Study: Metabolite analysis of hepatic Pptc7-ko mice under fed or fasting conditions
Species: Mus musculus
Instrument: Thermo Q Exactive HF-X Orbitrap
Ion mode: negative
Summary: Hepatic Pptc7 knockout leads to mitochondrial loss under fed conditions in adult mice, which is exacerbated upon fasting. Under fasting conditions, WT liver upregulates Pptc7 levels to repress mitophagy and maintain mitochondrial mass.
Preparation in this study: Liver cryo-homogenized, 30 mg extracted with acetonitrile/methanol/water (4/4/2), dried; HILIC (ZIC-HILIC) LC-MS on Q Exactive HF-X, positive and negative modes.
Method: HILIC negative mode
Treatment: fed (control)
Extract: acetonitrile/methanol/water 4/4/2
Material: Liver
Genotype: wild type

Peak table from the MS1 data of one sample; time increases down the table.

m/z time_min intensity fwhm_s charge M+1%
112.627 0.68 6.4e5 5 - -
248.132 0.68 6.2e5 4 - -
131.943 0.68 5.7e5 10 - -
437.240 0.69 9.1e5 10 - -
299.259 0.69 6.1e5 5 - -
520.910 0.69 5.8e5 7 - -
172.940 0.70 1.3e6 4 - -
113.280 0.70 7.6e5 5 - -
400.216 0.70 6.3e5 4 - -
213.963 0.71 5.1e6 4 1 9
130.943 0.71 4.2e6 10 - -
239.126 0.71 9.3e5 3 - -
264.934 0.71 8.3e5 4 - -
294.138 0.71 7.8e5 4 - -
100.933 0.72 4.7e6 10 - -
627.499 0.72 2.2e6 3 1 41
333.007 0.72 1.6e6 4 1 14
271.228 0.72 1.3e6 7 - -
134.894 0.72 1.3e6 6 - -
135.970 0.73 2.5e6 41 - -
204.981 0.73 1.6e6 3 - -
103.920 0.73 1.6e6 3 - -
372.185 0.73 1.1e6 3 - -
143.107 0.73 9.9e5 3 - -
483.311 0.73 8.9e5 3 - -
344.153 0.73 8.6e5 3 - -
406.021 0.73 7.6e5 4 - -
271.206 0.73 7.5e5 3 - -
374.201 0.73 6.7e5 3 - -
200.989 0.73 4.2e6 4 - -
105.919 0.73 4.1e6 3 - -
202.017 0.73 3.0e6 3 - -
337.038 0.73 2.3e6 5 1 16
202.054 0.73 1.3e6 4 - -
173.986 0.73 1.0e6 4 - -
107.919 0.73 8.6e5 3 - -
101.922 0.73 6.4e5 3 - -
102.923 0.73 6.0e5 2 - -
239.165 0.74 9.3e5 5 - -
736.524 0.74 9.2e5 3 - -
160.949 0.74 8.9e5 4 - -
272.060 0.75 1.7e6 4 - -
129.091 0.75 7.3e5 5 - -
260.023 0.75 7.1e5 3 - -
158.952 0.76 2.6e6 4 - -
96.008 0.76 1.1e6 6 - -
485.327 0.76 9.4e5 5 1 32
288.127 0.76 5.6e5 4 - -
234.921 0.77 2.5e6 13 - -
156.945 0.77 2.4e6 3 - -
865.502 0.77 2.3e6 4 1 52
182.045 0.77 2.1e6 4 - -
370.869 0.77 1.7e6 16 - -
91.029 0.77 9.7e5 60 - -
115.075 0.77 9.1e5 6 - -
333.207 0.77 9.0e5 5 - -
287.994 0.77 5.8e5 8 - -
375.894 0.77 5.3e5 13 - -
499.308 0.78 4.5e6 4 1 29
293.176 0.78 4.1e6 3 1 18
232.979 0.78 3.3e6 17 - -
171.102 0.78 2.7e6 20 1 8
494.294 0.78 1.4e6 4 1 28
257.990 0.78 1.1e6 7 - -
236.105 0.78 1.1e6 4 - -
348.148 0.78 1.0e6 4 - -
819.518 0.78 9.3e5 5 - -
457.332 0.78 6.5e5 6 - -
228.070 0.78 6.3e5 4 - -
210.931 0.78 6.1e5 9 - -
294.942 0.78 5.1e5 12 - -
127.014 0.79 1.1e6 4 - -
221.154 0.79 8.5e5 3 - -
262.112 0.79 7.3e5 5 - -
103.039 0.79 6.2e5 59 - -
154.947 0.80 3.7e6 55 - -
260.096 0.80 1.5e6 5 - -
188.038 0.80 1.3e6 5 - -
247.028 0.80 5.4e5 3 - -
476.248 0.81 1.1e6 5 1 32
492.279 0.81 1.0e6 7 1 30
215.165 0.81 5.1e5 6 - -
173.957 0.82 2.1e6 56 1 15
248.939 0.82 1.4e6 3 - -
174.954 0.82 1.4e6 15 - -
482.294 0.82 1.3e6 4 1 30
158.938 0.82 1.2e6 9 - -
817.503 0.82 1.1e6 5 - -
305.023 0.82 8.8e5 10 - -
199.006 0.82 8.6e5 5 - -
252.127 0.82 8.2e5 5 - -
455.317 0.82 8.1e5 6 1 28
396.931 0.82 7.9e5 20 - -
474.233 0.82 7.0e5 5 1 28
487.343 0.82 6.8e5 5 - -
329.154 0.82 6.6e5 4 - -
336.909 0.83 7.9e5 19 - -
254.906 0.83 5.1e5 57 - -
203.997 0.84 2.0e6 5 - -
209.154 0.84 7.7e5 11 - -
253.144 0.84 7.5e5 13 - -
140.908 0.84 6.6e5 7 - -
248.005 0.85 9.7e5 4 - -
349.002 0.86 3.6e6 4 1 17
253.017 0.86 2.3e6 3 - -
93.034 0.86 8.2e5 8 - -
142.952 0.87 4.0e6 4 - -
138.940 0.87 3.4e6 2 - -
241.995 0.87 2.2e6 9 - -
157.900 0.87 2.2e6 4 - -
139.978 0.87 8.3e5 4 - -
193.950 0.87 7.1e5 5 - -
178.880 0.88 4.0e6 7 - -
180.878 0.88 1.7e6 7 - -
364.086 0.88 7.2e5 4 - -
253.181 0.88 6.9e5 6 - -
236.078 0.89 1.4e6 3 - -
349.983 0.89 9.4e5 9 - -
241.932 0.89 8.5e5 6 - -
188.111 0.89 7.6e5 3 - -
242.417 0.89 6.8e5 7 - -
340.118 0.89 6.7e5 2 - -
90.001 0.89 5.4e5 5 - -
360.196 0.90 4.3e6 10 1 20
212.005 0.90 2.4e6 10 - -
333.185 0.90 1.3e6 8 1 21
206.996 0.90 1.3e6 6 - -
393.065 0.90 1.2e6 4 - -
311.061 0.90 1.0e6 3 - -
314.035 0.90 7.5e5 3 - -
186.051 0.90 6.7e5 3 - -
352.216 0.90 6.3e5 2 - -
279.995 0.90 5.4e5 3 - -
188.002 0.91 3.0e6 3 - -
83.024 0.91 5.3e5 50 - -
95.024 0.92 7.1e5 3 - -
305.172 0.93 1.5e6 15 1 14
146.850 0.93 6.7e5 5 - -
134.894 0.93 6.5e5 6 - -
161.913 0.93 5.1e5 4 - -
327.154 0.94 1.1e6 13 - -
244.897 0.94 9.8e5 3 - -
125.035 0.94 8.8e5 3 - -
392.186 0.94 8.7e5 6 - -
231.943 0.94 5.1e5 4 - -
360.130 0.95 4.4e6 3 1 19
163.060 0.95 2.6e6 3 - -
333.111 0.95 2.5e6 4 1 17
236.004 0.95 1.6e6 3 - -
340.140 0.95 1.2e6 3 - -
148.906 0.97 3.2e6 17 - -
213.043 0.97 6.4e5 5 - -
126.952 0.97 5.1e5 4 - -
400.004 0.98 1.3e6 4 - -
157.871 0.98 5.3e5 20 - -
96.959 0.99 1.2e6 7 - -
296.153 0.99 7.0e5 3 - -
335.023 1.00 2.5e6 6 1 16
257.176 1.00 1.4e6 14 - -
144.954 1.00 1.2e6 7 - -
225.149 1.00 9.4e5 13 - -
460.201 1.00 5.1e5 6 - -
142.957 1.01 3.5e6 8 - -
228.160 1.01 3.4e6 7 1 14
324.179 1.01 3.3e6 14 - -
264.158 1.01 2.6e6 15 1 16
217.017 1.01 2.5e6 4 1 10
473.327 1.01 2.4e6 6 1 28
471.311 1.01 1.9e6 5 1 31
268.031 1.01 1.6e6 15 - -
416.141 1.01 1.5e6 7 1 19
283.118 1.01 1.3e6 5 1 13
256.192 1.01 1.0e6 13 - -
143.070 1.01 8.4e5 23 - -
531.300 1.01 7.4e5 9 - -
173.117 1.01 6.5e5 15 - -
503.338 1.01 5.9e5 3 - -
498.090 1.01 5.3e5 14 - -
405.264 1.01 5.2e5 16 - -
177.040 1.02 4.0e6 4 - -
205.035 1.02 3.9e6 35 - -
356.153 1.03 8.2e5 8 - -
209.066 1.03 7.6e5 8 - -
149.060 1.03 6.7e5 23 - -
173.949 1.03 6.7e5 36 - -
241.012 1.03 6.2e5 4 - -
185.118 1.03 6.0e5 12 - -
135.044 1.04 5.1e6 13 1 9
243.102 1.04 1.9e6 12 1 21
114.019 1.04 1.1e6 6 - -
137.035 1.04 9.2e5 6 - -
349.202 1.04 8.2e5 13 - -
236.132 1.04 7.8e5 5 - -
87.008 1.05 1.8e6 13 - -
232.961 1.05 7.2e5 5 - -
211.072 1.05 5.8e5 5 - -
333.007 1.06 3.8e6 4 1 19
244.028 1.06 1.8e6 5 - -
489.322 1.06 1.2e6 12 - -
401.240 1.06 2.2e6 4 1 24
